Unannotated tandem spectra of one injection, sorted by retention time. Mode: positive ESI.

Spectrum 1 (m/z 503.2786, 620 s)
large [above 25% of base peak]: [57.073,109.102,119.088,201.162,215.147,217.158,236.150,501.291,501.368,503.274]

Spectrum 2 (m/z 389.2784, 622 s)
large [above 25% of base peak]: [104.968,387.287,389.278]
medium [5-25%]: [122.978]
small [below 5%]: [57.070,109.101,223.153,371.245]

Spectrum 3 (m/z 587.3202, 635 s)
large [above 25% of base peak]: [467.277,468.281,527.304,587.323]
medium [5-25%]: [109.100,407.246,407.263,467.313,527.327,528.308]

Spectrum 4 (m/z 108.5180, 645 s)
large [above 25% of base peak]: [87.003,90.947,97.010,106.014]
medium [5-25%]: [65.992,88.007,94.068,96.009,99.950,102.959]

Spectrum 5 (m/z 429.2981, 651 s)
large [above 25% of base peak]: [429.300]
medium [5-25%]: [165.092,212.160,223.101,315.904]
small [below 5%]: [143.039,151.152,199.147,203.878,288.771]

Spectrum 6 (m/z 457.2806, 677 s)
large [above 25% of base peak]: [457.277]
medium [5-25%]: [95.086,105.074,107.088,123.115,147.117,203.179,219.172,219.181,253.177]

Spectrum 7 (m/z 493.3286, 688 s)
large [above 25% of base peak]: [149.057,150.065,193.086,206.128,276.178]
medium [5-25%]: [151.076,177.086,191.106,233.152,276.169]

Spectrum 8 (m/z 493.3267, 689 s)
large [above 25% of base peak]: [149.058,150.065,151.076,191.106,193.086,206.126,276.166]
medium [5-25%]: [136.053,177.088,276.176]

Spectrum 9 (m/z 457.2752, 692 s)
large [above 25% of base peak]: [457.281]
medium [5-25%]: [121.101,151.075,159.115,161.134,193.096,201.161,201.170,205.196,455.311]

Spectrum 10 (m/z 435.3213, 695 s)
large [above 25% of base peak]: [435.321]
medium [5-25%]: [89.061,95.088,101.095,123.114,147.118,201.174,233.152,317.209,403.237]

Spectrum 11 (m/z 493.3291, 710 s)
large [above 25% of base peak]: [163.073,193.120,205.119,206.126,219.136,276.170]
medium [5-25%]: [178.135,191.107,205.084,234.123]

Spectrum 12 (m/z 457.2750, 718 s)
large [above 25% of base peak]: [457.281]
medium [5-25%]: [119.086,124.122,203.184]
small [below 5%]: [125.098,201.163,202.167,205.102,220.152,313.149]

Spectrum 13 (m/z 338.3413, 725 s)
large [above 25% of base peak]: [83.085,97.101,111.119,121.102,128.105,135.115,149.135,303.304,321.315,338.339]

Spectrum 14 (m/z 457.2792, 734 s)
large [above 25% of base peak]: [457.279]
small [below 5%]: [122.105,137.140,147.118,203.179,218.156,239.139,285.804,313.168,449.677]

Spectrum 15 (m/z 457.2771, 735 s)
large [above 25% of base peak]: [457.280]
small [below 5%]: [95.086,105.069,135.122,209.141,313.158,313.171,417.198,441.377,446.460]

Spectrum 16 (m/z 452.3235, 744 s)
large [above 25% of base peak]: [89.060,145.123,155.069,157.089,163.131,163.139,217.106,217.117,273.175,317.204]

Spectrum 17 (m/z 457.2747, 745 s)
large [above 25% of base peak]: [457.280]
small [below 5%]: [89.058,121.102,147.121,160.100,161.093,229.151,313.168,314.175,372.948]

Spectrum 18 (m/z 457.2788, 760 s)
large [above 25% of base peak]: [457.279]
small [below 5%]: [89.059,148.127,155.067,287.226,313.167,314.168,318.203,336.076,454.979]

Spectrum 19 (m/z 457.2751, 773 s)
large [above 25% of base peak]: [457.274]
small [below 5%]: [89.059,138.134,158.080,193.156,219.144,297.143,313.151,316.921,402.316]

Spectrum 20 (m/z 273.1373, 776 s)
large [above 25% of base peak]: [167.072,180.082,181.087]
medium [5-25%]: [106.066,107.073,166.062,166.881,182.130,271.185,271.199]

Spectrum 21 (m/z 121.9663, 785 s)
large [above 25% of base peak]: [53.038,70.022,93.076,95.048,95.089,98.950,103.057,105.069,116.972,121.965]

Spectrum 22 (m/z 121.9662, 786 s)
large [above 25% of base peak]: [55.052,62.930,77.040,79.053,80.047,97.046,98.927,105.035,105.052,106.066]

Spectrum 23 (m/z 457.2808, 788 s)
large [above 25% of base peak]: [457.276]
small [below 5%]: [89.057,135.119,235.093,313.173,363.787,372.242,395.920,397.311,410.085]

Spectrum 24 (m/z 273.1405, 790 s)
large [above 25% of base peak]: [167.073,169.089,180.080,181.089,181.100]
medium [5-25%]: [106.064,121.102,154.064,168.079,183.094]

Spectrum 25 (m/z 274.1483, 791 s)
large [above 25% of base peak]: [167.074,169.089,180.082,181.089,197.107,274.146]
medium [5-25%]: [144.085,168.081,180.064,184.111]

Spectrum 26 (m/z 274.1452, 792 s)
large [above 25% of base peak]: [180.079,181.085,274.146]
medium [5-25%]: [115.076,167.072,168.083,169.087,183.096,197.109,258.134]

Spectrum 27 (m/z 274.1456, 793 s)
large [above 25% of base peak]: [167.071,169.090,180.081,181.087,274.146]
medium [5-25%]: [106.064,165.076,168.082,183.094,197.110]

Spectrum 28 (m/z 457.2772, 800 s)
large [above 25% of base peak]: [457.281]
medium [5-25%]: [313.167]
small [below 5%]: [47.900,89.058,90.063,203.188,405.942,411.111]

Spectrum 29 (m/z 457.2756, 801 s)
large [above 25% of base peak]: [457.280]
small [below 5%]: [198.075,215.140,242.190,314.174,333.865,399.744,411.316,453.704]

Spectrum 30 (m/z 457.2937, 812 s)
large [above 25% of base peak]: [99.109,123.113,145.122,313.158]

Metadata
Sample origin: Dictyotales
MS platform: UHPLC-ESI-MS qTof
Study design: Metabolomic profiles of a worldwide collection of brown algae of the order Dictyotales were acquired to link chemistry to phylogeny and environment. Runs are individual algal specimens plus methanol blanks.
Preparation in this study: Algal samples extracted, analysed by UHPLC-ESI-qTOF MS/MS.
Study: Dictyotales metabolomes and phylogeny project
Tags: Dictyotales, Biogeography, Chemotaxonomy, Phylogeny
